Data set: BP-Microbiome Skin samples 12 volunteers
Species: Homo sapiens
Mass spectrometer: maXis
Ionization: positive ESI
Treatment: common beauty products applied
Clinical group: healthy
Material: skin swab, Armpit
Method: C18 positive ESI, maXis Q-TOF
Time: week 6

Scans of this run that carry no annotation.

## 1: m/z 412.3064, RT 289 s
99.0800: 0.08,
99.1041: 0.09,
137.0939: 0.08,
138.0966: 0.08,
173.1320: 0.13,
175.1256: 0.10,
231.1456: 0.08,
235.0150: 0.09,
251.2000: 0.10,
255.0724: 0.08,
256.0479: 0.11,
348.1976: 0.08,
396.8402: 0.09,
412.3060: 1.00

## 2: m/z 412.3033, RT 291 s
99.0843: 0.22,
135.1180: 0.21,
137.0962: 0.20,
144.1010: 0.26,
193.1087: 0.25,
202.9973: 0.25,
228.1963: 0.29,
233.1082: 0.25,
247.1690: 0.30,
318.9101: 0.25,
328.1382: 0.19,
393.2882: 0.20,
410.2773: 0.19,
412.3026: 1.00

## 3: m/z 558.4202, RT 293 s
110.0702: 0.52,
117.0908: 1.00,
170.9341: 0.51,
175.1327: 0.83,
176.1320: 0.46,
199.0963: 0.40,
214.8891: 0.49,
279.1533: 0.45,
310.1915: 0.39,
333.1734: 0.43,
480.8755: 0.42,
541.4014: 0.73,
542.3904: 0.68,
558.4279: 0.56

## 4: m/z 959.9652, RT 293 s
140.0681: 0.15,
184.0383: 0.12,
195.0972: 0.14,
211.1003: 0.11,
421.0575: 0.12,
463.3445: 0.11,
511.0284: 0.15,
571.1970: 0.10,
628.3443: 0.15,
647.0073: 0.14,
846.0322: 0.14,
858.2238: 0.10,
957.9689: 0.11,
959.9702: 1.00

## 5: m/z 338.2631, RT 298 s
131.0704: 0.25,
155.1472: 0.34,
159.8507: 0.27,
183.0742: 0.29,
229.1819: 0.72,
253.0761: 0.32,
277.1608: 0.36,
280.9797: 0.23,
303.2146: 0.47,
304.2321: 0.29,
320.1288: 0.28,
321.2217: 0.22,
336.3049: 0.26,
338.2675: 1.00

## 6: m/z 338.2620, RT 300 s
155.1456: 0.20,
185.0265: 0.24,
229.1794: 0.83,
264.0681: 0.20,
280.1037: 0.17,
295.9996: 0.18,
296.1877: 0.24,
296.8689: 0.22,
303.2164: 0.89,
304.2246: 0.60,
321.2285: 0.18,
322.2376: 0.20,
336.1442: 0.26,
338.2656: 1.00

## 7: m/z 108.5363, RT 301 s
78.5342: 0.25,
86.5045: 0.24,
87.8017: 0.07,
89.5069: 0.25,
95.8675: 0.13,
96.0213: 0.39,
97.5114: 0.36,
98.5120: 1.00,
105.8975: 0.22

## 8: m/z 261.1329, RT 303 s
141.0886: 0.25,
203.0510: 0.60,
204.0606: 0.28,
219.9805: 0.44,
220.0896: 0.35,
227.1613: 0.29,
246.2977: 0.04,
261.1309: 1.00

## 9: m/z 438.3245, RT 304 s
85.0276: 0.14,
99.0887: 0.14,
120.0883: 0.14,
173.1529: 0.11,
192.9346: 0.12,
216.0241: 0.14,
241.0751: 0.15,
258.9218: 0.12,
320.2932: 0.12,
323.1840: 0.11,
351.9166: 0.14,
359.0903: 0.16,
379.2550: 0.12,
438.3243: 1.00

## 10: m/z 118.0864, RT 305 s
117.1053: 0.12,
117.9911: 0.12,
118.0191: 0.06,
118.0866: 1.00

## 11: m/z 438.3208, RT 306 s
89.0637: 0.23,
123.0429: 0.25,
135.1157: 0.29,
161.1275: 0.24,
179.0673: 0.28,
185.1376: 0.29,
261.2623: 0.34,
277.1245: 0.23,
297.2393: 0.28,
309.1562: 0.30,
403.9883: 0.25,
423.3656: 0.33,
436.2978: 0.30,
438.3253: 1.00

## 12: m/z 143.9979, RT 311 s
88.0423: 0.71,
101.9501: 0.88,
103.9571: 0.53,
121.9680: 1.00,
122.0175: 0.98,
125.0932: 0.85,
143.9960: 0.59

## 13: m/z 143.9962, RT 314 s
104.0098: 0.79,
121.9632: 1.00,
122.0263: 0.50,
125.0599: 0.44,
126.0444: 0.61,
127.0597: 0.48,
131.9628: 0.42,
134.0181: 0.50

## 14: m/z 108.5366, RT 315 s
98.5117: 1.00,
98.8094: 0.12,
99.9469: 0.27

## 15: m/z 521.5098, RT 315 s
176.0686: 0.47,
297.1946: 0.40,
302.8759: 0.50,
318.1721: 0.37,
392.1850: 0.48,
394.7994: 0.37,
403.2332: 0.40,
471.0959: 0.41,
479.0159: 0.38,
507.5001: 1.00,
509.9908: 0.56,
518.3069: 0.42,
519.2804: 0.38,
519.3273: 0.86

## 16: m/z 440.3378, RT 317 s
86.0947: 0.05,
99.0803: 0.11,
147.1165: 0.05,
167.9222: 0.05,
170.9548: 0.05,
243.2066: 0.06,
251.2358: 0.06,
270.1141: 0.06,
309.1071: 0.06,
352.6779: 0.07,
393.3078: 0.05,
438.0515: 0.05,
438.3220: 0.08,
440.3372: 1.00

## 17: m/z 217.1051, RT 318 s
80.9466: 0.26,
118.8586: 0.33,
151.9779: 0.24,
154.9922: 0.21,
173.0771: 0.27,
175.1019: 0.37,
175.1493: 0.08,
189.9971: 0.26,
198.1858: 0.24,
199.1188: 0.22,
201.9930: 0.20,
217.1040: 1.00

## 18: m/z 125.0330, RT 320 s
84.9549: 1.00,
89.0937: 0.38,
89.9042: 0.45,
96.0467: 0.94,
125.0310: 0.86

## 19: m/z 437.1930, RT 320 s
98.9241: 0.07,
99.0804: 0.13,
119.0842: 0.07,
147.1187: 0.09,
165.1289: 0.07,
181.1589: 0.07,
242.2590: 0.08,
269.1742: 0.08,
355.1277: 0.07,
377.8747: 0.08,
393.9352: 0.09,
395.3371: 0.11,
405.3361: 0.09,
437.1971: 1.00

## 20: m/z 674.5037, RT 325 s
117.0887: 0.21,
161.9967: 0.22,
175.1312: 0.45,
196.8699: 0.27,
203.0539: 0.22,
315.8963: 0.26,
357.9350: 0.27,
406.9422: 0.22,
421.0698: 0.32,
511.7207: 0.23,
619.0757: 0.22,
657.4785: 0.32,
658.4915: 0.36,
674.5056: 1.00

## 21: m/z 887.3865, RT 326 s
140.0715: 0.11,
179.0219: 0.06,
201.1012: 0.06,
221.1142: 0.08,
335.2994: 0.06,
372.1578: 0.07,
385.1817: 0.06,
573.7510: 0.06,
810.7841: 0.06,
827.9053: 0.07,
843.0454: 0.07,
846.9632: 0.06,
883.4060: 0.07,
887.3893: 1.00

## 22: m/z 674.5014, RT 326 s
83.0219: 0.32,
115.0770: 0.35,
117.0932: 0.80,
175.1326: 0.51,
185.0212: 0.31,
291.2178: 0.31,
351.2793: 0.35,
393.3077: 0.45,
448.8176: 0.34,
465.3559: 0.40,
614.0359: 0.32,
657.4782: 0.31,
658.4871: 0.48,
674.5042: 1.00

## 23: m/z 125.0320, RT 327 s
84.9603: 0.57,
101.9341: 0.55,
102.9763: 1.00,
119.1361: 0.91,
125.0285: 0.67

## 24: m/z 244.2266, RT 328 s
95.0848: 0.42,
137.1311: 0.36,
179.1815: 0.40,
183.1817: 0.30,
188.0893: 0.27,
189.1622: 0.38,
190.1340: 0.42,
196.8197: 0.36,
198.0095: 0.36,
211.1262: 0.38,
219.9599: 0.33,
227.2019: 0.33,
241.0721: 0.31,
244.2239: 1.00

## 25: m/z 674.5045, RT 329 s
117.0898: 0.30,
233.1723: 0.15,
252.1568: 0.16,
284.8349: 0.16,
305.0109: 0.19,
437.1369: 0.17,
437.9644: 0.19,
566.8112: 0.18,
570.0482: 0.17,
598.8174: 0.17,
657.4684: 0.25,
658.5008: 0.17,
671.3461: 0.18,
674.5037: 1.00

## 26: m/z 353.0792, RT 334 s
89.0411: 0.29,
95.0480: 0.33,
96.9195: 0.37,
101.0449: 0.49,
160.9861: 0.45,
168.0356: 0.34,
179.0672: 0.49,
187.0031: 0.29,
258.8835: 0.38,
271.9631: 0.33,
277.9920: 0.23,
307.1565: 0.24,
332.2995: 0.44,
353.0756: 1.00

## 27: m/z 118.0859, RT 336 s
117.0687: 0.08,
118.0645: 0.10,
118.0863: 1.00,
118.1228: 0.12

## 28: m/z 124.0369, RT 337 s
83.0183: 0.42,
106.0306: 0.45,
107.0730: 0.66,
124.0374: 1.00

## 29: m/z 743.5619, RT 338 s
115.1105: 1.00,
117.0937: 0.88,
161.0064: 0.32,
173.1549: 0.50,
173.1739: 0.36,
298.7353: 0.36,
299.9666: 0.35,
317.0208: 0.28,
328.2679: 0.28,
356.7776: 0.40,
388.7794: 0.28,
538.4478: 0.30,
649.0264: 0.28,
729.0206: 0.30

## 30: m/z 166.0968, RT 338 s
82.0269: 0.31,
84.9567: 0.32,
108.9987: 0.25,
120.0775: 0.34,
124.0875: 0.51,
125.9887: 0.33,
135.0810: 0.44,
143.9960: 0.07,
148.0870: 0.22,
151.0114: 0.28,
162.0118: 0.31,
166.0948: 1.00

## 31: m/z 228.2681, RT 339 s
125.0335: 0.22,
143.0411: 0.25,
144.0008: 0.12,
167.0271: 0.25,
167.1530: 0.39,
168.0357: 0.37,
168.0537: 0.07,
182.2092: 0.11,
186.9977: 0.26,
190.1150: 0.13,
192.8878: 0.25,
209.0806: 0.23,
228.2679: 1.00

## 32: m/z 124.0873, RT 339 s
96.1286: 0.06,
124.0874: 1.00

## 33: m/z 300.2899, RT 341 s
117.0580: 0.39,
137.1381: 0.22,
197.0959: 0.23,
207.0533: 0.31,
211.2072: 0.27,
223.1288: 0.26,
239.0087: 0.31,
243.0640: 0.26,
247.2096: 0.39,
278.9773: 0.22,
282.2816: 1.00,
283.1735: 0.34,
283.2887: 0.25,
300.2857: 0.61

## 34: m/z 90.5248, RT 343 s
79.0195: 1.00,
87.0046: 0.55,
88.0218: 0.39

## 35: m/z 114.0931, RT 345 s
99.0408: 0.17,
114.0935: 1.00

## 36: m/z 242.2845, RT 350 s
159.0624: 0.31,
242.2830: 1.00

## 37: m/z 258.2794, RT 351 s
155.1060: 0.08,
161.0718: 0.06,
197.1571: 0.14,
213.0367: 0.11,
215.1192: 0.09,
223.1613: 0.04,
239.1368: 0.11,
258.2818: 1.00

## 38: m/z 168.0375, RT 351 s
113.0938: 0.46,
143.9982: 0.90,
145.8577: 0.26,
151.0137: 1.00,
151.0968: 0.57

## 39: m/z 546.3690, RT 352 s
185.1347: 0.11,
216.1643: 0.17,
262.9903: 0.10,
332.9302: 0.10,
337.0889: 0.10,
395.3326: 0.12,
476.8385: 0.12,
485.2749: 0.12,
495.1468: 0.13,
503.3142: 0.36,
504.3251: 0.10,
529.0741: 0.11,
544.5999: 0.12,
546.3694: 1.00

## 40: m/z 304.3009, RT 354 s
91.0539: 0.12,
113.0579: 0.22,
121.0947: 0.04,
123.1156: 0.20,
157.9037: 0.32,
212.2356: 0.18,
221.2265: 0.17,
229.8749: 0.22,
241.1925: 0.07,
248.9127: 0.19,
288.1522: 0.17,
304.3040: 1.00

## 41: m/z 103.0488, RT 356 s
79.0188: 0.66,
88.0226: 1.00,
97.0282: 0.56,
100.1119: 0.18

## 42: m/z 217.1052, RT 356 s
90.9818: 0.22,
120.0556: 0.33,
159.1050: 0.24,
175.0308: 0.40,
177.0189: 0.55,
184.0004: 0.51,
187.0084: 0.40,
200.1663: 0.38,
213.9778: 0.10,
217.1082: 1.00

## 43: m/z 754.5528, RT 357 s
115.1120: 0.70,
117.0966: 0.33,
173.1519: 0.33,
214.1582: 0.33,
232.2104: 0.80,
241.1954: 0.40,
270.2217: 0.35,
313.1989: 0.36,
395.2732: 0.37,
551.0810: 0.35,
619.3027: 0.35,
751.5515: 0.64,
752.0663: 0.54,
754.5558: 1.00

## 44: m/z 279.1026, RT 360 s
99.0783: 0.28,
163.0763: 0.32,
165.0853: 0.28,
167.0938: 0.29,
168.0923: 0.24,
195.0801: 0.26,
205.1127: 0.33,
220.9458: 0.25,
223.0793: 0.33,
224.0824: 0.29,
233.0778: 0.28,
233.1358: 0.24,
243.0453: 0.28,
251.0702: 1.00

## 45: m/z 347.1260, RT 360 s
97.0977: 0.59,
111.0756: 0.64,
145.1049: 0.49,
164.9959: 0.48,
169.0369: 0.52,
229.0168: 0.44,
276.0995: 0.63,
286.8916: 0.62,
310.3094: 0.67,
328.3264: 0.68,
329.0571: 0.56,
329.3240: 0.48,
329.8653: 0.50,
347.1273: 1.00

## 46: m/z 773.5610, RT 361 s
103.0713: 0.27,
117.0912: 0.30,
118.0970: 0.32,
175.1313: 1.00,
176.1373: 0.24,
189.0421: 0.29,
243.0331: 0.26,
251.1855: 0.29,
347.2821: 0.32,
367.8182: 0.30,
425.3024: 0.24,
548.8394: 0.26,
701.9100: 0.25,
773.5563: 0.61

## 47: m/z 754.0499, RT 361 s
100.0841: 0.55,
117.0891: 0.40,
154.1718: 0.38,
175.1326: 0.75,
231.1940: 0.38,
233.1781: 0.43,
309.1318: 0.41,
311.2534: 0.43,
313.1923: 0.43,
503.3376: 0.48,
645.0119: 0.50,
718.9920: 0.38,
743.0589: 0.78,
754.0394: 1.00

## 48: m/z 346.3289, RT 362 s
118.0731: 0.49,
125.0331: 0.44,
206.2473: 0.36,
235.2038: 0.39,
239.7252: 0.51,
240.2394: 0.56,
247.8662: 0.37,
278.8975: 0.43,
287.8687: 0.47,
294.2819: 0.36,
327.2061: 0.37,
328.3253: 0.49,
341.8282: 0.44,
346.3263: 1.00

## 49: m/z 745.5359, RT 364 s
101.0995: 0.38,
117.0917: 0.85,
134.1192: 0.33,
173.1563: 1.00,
174.1456: 0.32,
175.1340: 0.61,
192.1732: 0.35,
231.1937: 0.45,
233.1728: 0.37,
269.7448: 0.34,
270.2281: 0.43,
272.1956: 0.47,
290.2208: 0.33,
297.0367: 0.34

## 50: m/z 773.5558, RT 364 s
87.0453: 0.41,
115.0854: 0.59,
117.0927: 0.66,
149.9505: 0.46,
173.1529: 0.49,
175.1297: 1.00,
233.1868: 0.53,
291.2241: 0.48,
309.2292: 0.53,
328.7179: 0.40,
409.1342: 0.41,
457.0882: 0.47,
537.9446: 0.43,
663.6773: 0.47

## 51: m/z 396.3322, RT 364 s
97.0643: 0.27,
125.0308: 0.30,
133.0875: 0.24,
181.0837: 0.27,
189.0336: 0.22,
199.0709: 0.24,
239.1528: 0.43,
251.2009: 0.24,
268.7141: 0.22,
296.2933: 1.00,
297.3006: 0.24,
358.2844: 0.24,
379.3116: 0.38,
381.3132: 0.32

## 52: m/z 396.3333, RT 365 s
91.0500: 0.87,
97.0977: 0.67,
120.8935: 0.79,
133.0862: 0.63,
135.0971: 0.63,
262.2526: 0.67,
281.1794: 0.83,
296.2964: 1.00,
296.3418: 0.73,
299.1785: 0.72,
311.2496: 0.70,
339.2969: 0.72,
380.3025: 0.83,
396.3337: 0.91

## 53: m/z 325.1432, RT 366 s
77.9276: 0.34,
143.9983: 0.32,
179.0777: 0.37,
184.0760: 0.51,
205.0785: 0.38,
223.0779: 0.38,
223.1049: 0.37,
224.8990: 0.44,
233.0555: 1.00,
251.1069: 0.38,
253.0728: 0.40,
253.1139: 0.32,
301.0864: 0.42,
309.2223: 0.52

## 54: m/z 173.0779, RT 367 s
97.9930: 0.53,
118.0623: 0.39,
130.0595: 0.45,
132.8858: 0.11,
148.9688: 0.32,
150.0139: 0.63,
158.0262: 0.54,
167.9480: 0.28,
173.0778: 1.00

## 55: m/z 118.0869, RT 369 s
117.0723: 0.16,
118.0603: 0.19,
118.0856: 1.00,
118.1078: 0.19

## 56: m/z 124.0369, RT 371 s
78.7846: 0.37,
124.0333: 1.00

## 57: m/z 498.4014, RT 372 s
115.1116: 0.92,
173.1538: 0.74,
174.1541: 0.42,
175.1492: 0.31,
184.0745: 0.42,
191.1331: 0.38,
212.0486: 0.32,
231.1967: 0.98,
233.1795: 0.32,
234.1776: 0.31,
251.1905: 0.51,
481.3749: 0.97,
482.3780: 0.39,
498.4007: 1.00

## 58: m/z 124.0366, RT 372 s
97.0742: 0.45,
117.9306: 0.32,
124.0383: 1.00

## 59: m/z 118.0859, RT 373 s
75.0298: 0.04,
118.0852: 1.00

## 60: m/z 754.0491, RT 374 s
115.1125: 0.95,
166.0906: 0.32,
173.1532: 1.00,
231.1878: 0.33,
231.2241: 0.28,
289.1958: 0.29,
298.1823: 0.33,
330.2263: 0.29,
359.2448: 0.28,
387.9958: 0.28,
585.3461: 0.32,
589.4316: 0.29,
752.0656: 0.39,
754.0429: 0.59

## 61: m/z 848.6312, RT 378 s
117.0893: 0.66,
175.1271: 0.36,
227.9230: 0.37,
233.1748: 0.42,
349.2666: 0.40,
359.9460: 0.55,
371.1628: 0.92,
453.2292: 0.41,
563.9747: 0.50,
658.2045: 0.39,
807.9916: 0.64,
808.0040: 0.59,
840.4386: 0.38,
848.6252: 1.00

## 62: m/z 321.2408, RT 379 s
111.0798: 0.15,
115.0727: 0.19,
121.0969: 0.18,
149.1362: 0.22,
183.1252: 0.13,
184.0706: 0.18,
191.0314: 0.14,
193.0865: 0.16,
211.1724: 0.18,
276.0168: 0.19,
279.0203: 0.14,
305.7401: 0.15,
319.1710: 0.16,
321.2403: 1.00

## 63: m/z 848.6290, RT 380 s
117.0919: 0.31,
175.1344: 0.30,
211.0164: 0.22,
250.9239: 0.23,
304.9169: 0.20,
407.0382: 0.21,
453.2038: 0.22,
550.1343: 0.23,
563.9510: 0.23,
622.6516: 0.22,
683.6755: 0.22,
751.4919: 0.33,
808.0096: 0.69,
848.6375: 1.00

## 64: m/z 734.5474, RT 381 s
115.1129: 0.60,
122.0636: 0.25,
157.1155: 0.26,
173.1552: 1.00,
174.1196: 0.27,
175.1356: 0.49,
176.1399: 0.24,
189.1541: 0.27,
193.1419: 0.27,
203.1389: 0.35,
291.1973: 0.25,
485.9937: 0.24,
486.9320: 0.28,
658.5007: 0.23

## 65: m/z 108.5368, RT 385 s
87.0046: 0.46,
97.0253: 0.32,
98.0127: 0.42,
98.5098: 1.00

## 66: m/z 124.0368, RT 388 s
79.0567: 0.32,
124.0371: 1.00

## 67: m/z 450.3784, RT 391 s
80.9485: 0.28,
101.0629: 0.25,
145.1208: 1.00,
146.1257: 0.27,
215.0699: 0.24,
217.1799: 0.24,
240.0271: 0.36,
271.1115: 0.23,
290.7972: 0.28,
361.2900: 0.35,
416.2298: 0.32,
430.2195: 0.32,
433.3642: 0.24,
434.3443: 0.26

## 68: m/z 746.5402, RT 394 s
101.0949: 0.36,
115.1105: 0.62,
117.0907: 0.41,
159.1368: 0.13,
173.1549: 1.00,
175.1303: 0.31,
231.1956: 0.19,
233.1742: 0.13,
243.1789: 0.13,
289.2349: 0.20,
290.2454: 0.13,
314.1957: 0.18,
365.2835: 0.19,
617.4300: 0.15

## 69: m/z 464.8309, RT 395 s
81.0331: 0.78,
117.0897: 0.54,
127.0843: 0.75,
158.1063: 0.54,
162.0170: 0.56,
186.1253: 0.62,
204.1460: 0.63,
206.1362: 0.62,
244.1700: 1.00,
264.1847: 0.68,
302.2260: 0.54,
357.1570: 0.54,
379.8362: 0.55,
463.3029: 0.66

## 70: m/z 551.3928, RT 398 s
89.0604: 0.54,
97.1017: 0.35,
133.0866: 0.56,
134.0880: 0.37,
134.9448: 0.39,
144.0722: 0.35,
175.0994: 0.36,
177.1121: 1.00,
266.1658: 0.43,
335.7512: 0.36,
542.8818: 0.72,
543.8818: 0.34,
549.8389: 0.35,
551.3964: 0.43

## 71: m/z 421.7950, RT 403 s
85.1034: 0.52,
89.0601: 0.92,
127.1480: 0.42,
133.0844: 0.79,
166.0917: 0.53,
177.1134: 0.51,
210.1171: 0.55,
232.1279: 0.50,
243.1447: 0.37,
329.1867: 0.53,
413.2823: 1.00,
413.7742: 0.48,
419.2283: 0.41,
421.7964: 0.45

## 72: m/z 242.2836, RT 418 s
80.9485: 0.22,
97.0978: 0.12,
113.1426: 0.09,
114.9534: 0.15,
117.9566: 0.19,
127.1459: 0.20,
160.0896: 0.14,
185.0836: 0.19,
203.1305: 0.16,
225.1080: 0.19,
242.2866: 1.00

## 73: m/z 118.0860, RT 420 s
117.0752: 0.11,
118.0870: 1.00,
118.2222: 0.04

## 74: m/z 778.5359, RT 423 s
81.0343: 0.05,
102.0706: 0.04,
132.1057: 0.05,
168.1104: 0.05,
173.1504: 0.11,
216.1680: 0.05,
221.1379: 0.05,
328.2704: 0.05,
397.9379: 0.05,
655.7999: 0.05,
735.4849: 0.07,
736.4933: 0.06,
775.5807: 0.08,
778.5359: 1.00

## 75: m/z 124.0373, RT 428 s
97.0273: 0.27,
112.1109: 0.18,
124.0374: 1.00

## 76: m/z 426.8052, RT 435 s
89.0599: 0.64,
100.0801: 0.73,
123.1222: 0.72,
141.1193: 0.85,
157.1241: 0.90,
177.1182: 0.67,
185.1185: 0.64,
193.1473: 0.72,
206.1487: 0.72,
216.1780: 0.67,
235.1612: 1.00,
251.0625: 0.61,
303.1354: 0.64,
324.3322: 0.94

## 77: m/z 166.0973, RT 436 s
84.9585: 0.20,
98.8746: 0.16,
107.0618: 0.29,
120.0770: 0.26,
124.0904: 0.17,
124.8354: 0.13,
125.0710: 0.10,
125.9841: 0.16,
139.1263: 0.24,
146.1509: 0.02,
148.0917: 0.16,
150.1040: 0.21,
151.0114: 0.22,
166.0948: 1.00

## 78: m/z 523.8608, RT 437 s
89.0566: 0.43,
101.0629: 0.29,
110.9709: 0.29,
127.1470: 0.31,
133.0856: 0.50,
232.1304: 0.40,
254.1525: 0.60,
276.1513: 0.32,
377.2062: 0.28,
418.2478: 0.29,
512.8734: 0.41,
515.3447: 0.45,
515.8564: 0.31,
523.8552: 1.00

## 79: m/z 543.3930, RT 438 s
89.0590: 0.69,
115.0813: 0.37,
117.0892: 0.65,
133.0941: 0.36,
175.1337: 1.00,
210.1137: 0.41,
233.1760: 0.59,
298.6735: 0.41,
352.2525: 0.51,
505.3388: 0.36,
534.8863: 0.51,
535.3637: 0.37,
537.3567: 0.64,
540.4055: 0.36

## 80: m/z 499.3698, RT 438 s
85.1023: 0.43,
89.0610: 0.91,
115.1083: 0.65,
133.0866: 1.00,
164.1060: 0.49,
175.1319: 0.42,
177.1119: 0.51,
254.1462: 0.49,
283.1765: 0.50,
377.2115: 0.49,
395.7205: 0.65,
490.8566: 0.98,
493.3284: 0.45,
499.3648: 0.42

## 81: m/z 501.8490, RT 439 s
89.0587: 0.65,
117.0953: 0.38,
133.0863: 1.00,
178.1181: 0.41,
199.1289: 0.44,
230.1615: 0.40,
232.1320: 0.38,
262.1997: 0.48,
384.2327: 0.42,
395.2263: 0.92,
413.2949: 0.40,
490.8597: 0.55,
499.3795: 0.57,
501.8477: 0.67

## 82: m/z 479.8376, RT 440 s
133.0884: 0.34,
175.0995: 0.25,
188.1045: 0.52,
190.1206: 0.25,
232.1317: 0.37,
286.7337: 0.35,
320.2039: 0.31,
373.2125: 0.70,
373.7116: 0.31,
374.2050: 0.39,
451.9315: 0.26,
468.8488: 0.26,
471.3211: 1.00,
471.8233: 0.32

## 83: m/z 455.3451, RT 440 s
85.1010: 0.57,
89.0600: 1.00,
133.0836: 0.48,
177.1132: 0.73,
219.1210: 0.38,
221.1361: 0.51,
276.1526: 0.76,
340.2077: 0.38,
340.7108: 0.40,
351.1997: 0.67,
377.2173: 0.38,
446.8322: 0.47,
447.3322: 0.65,
449.8095: 0.55

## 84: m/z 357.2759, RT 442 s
100.0642: 0.26,
113.0770: 0.33,
115.0728: 0.35,
115.1138: 0.34,
117.0930: 0.46,
129.0957: 0.30,
155.0988: 0.27,
173.1583: 0.36,
175.1321: 1.00,
177.1492: 0.29,
243.1508: 0.32,
299.2408: 0.27,
332.3014: 0.32,
338.3301: 0.30

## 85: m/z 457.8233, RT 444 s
89.0598: 0.62,
99.0743: 0.49,
115.0407: 0.48,
133.0853: 0.79,
188.1013: 0.48,
197.2270: 1.00,
210.1116: 0.66,
235.1581: 0.50,
330.2418: 0.47,
348.7224: 0.47,
351.2003: 0.68,
374.7738: 0.47,
449.3121: 0.84,
450.3179: 0.48

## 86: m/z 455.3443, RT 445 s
86.1038: 0.70,
89.0592: 1.00,
133.0865: 0.65,
144.0746: 0.56,
177.1107: 0.79,
188.1026: 0.57,
210.1151: 0.54,
221.1398: 0.68,
243.1520: 0.60,
276.1555: 0.71,
329.2986: 0.83,
351.1993: 0.54,
446.8344: 0.90,
449.3041: 0.84

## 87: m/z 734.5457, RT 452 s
115.0760: 0.30,
115.1116: 0.49,
117.0913: 0.67,
118.0948: 0.17,
173.1221: 0.16,
173.1571: 0.40,
175.1331: 1.00,
175.1674: 0.16,
231.1577: 0.15,
231.1950: 0.26,
233.1749: 0.20,
234.1858: 0.15,
291.2158: 0.15,
614.0263: 0.14

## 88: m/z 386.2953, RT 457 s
95.0848: 0.29,
115.0739: 0.41,
115.1105: 0.36,
117.0909: 1.00,
137.1055: 0.43,
173.1522: 0.41,
174.1457: 0.27,
175.1313: 0.39,
233.1707: 0.52,
350.3773: 0.54,
351.3873: 0.38,
368.3870: 0.88,
369.3947: 0.28,
370.3919: 0.29

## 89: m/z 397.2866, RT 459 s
79.0565: 0.29,
81.0301: 0.87,
99.0387: 0.34,
101.0988: 0.32,
108.0894: 0.39,
115.1114: 0.66,
115.1302: 0.32,
116.0792: 0.31,
116.1183: 0.32,
117.0900: 0.63,
157.1527: 0.31,
173.1537: 1.00,
185.1375: 0.75,
231.1974: 0.30

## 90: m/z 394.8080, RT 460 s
76.0769: 0.54,
81.0307: 0.53,
99.0822: 0.44,
102.0987: 0.62,
115.1119: 0.57,
117.0898: 0.99,
173.1545: 1.00,
174.1561: 0.69,
192.2036: 0.73,
215.1630: 0.55,
231.1951: 0.77,
233.1800: 0.60,
251.1317: 0.66,
353.2827: 0.50

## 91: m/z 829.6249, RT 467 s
101.0951: 0.06,
115.1123: 0.48,
116.1145: 0.08,
117.0914: 0.15,
159.1367: 0.06,
173.1548: 1.00,
174.1591: 0.11,
175.1337: 0.07,
231.1962: 0.40,
232.1994: 0.07,
233.1753: 0.11,
289.2381: 0.09,
347.2802: 0.07,
829.6244: 0.10
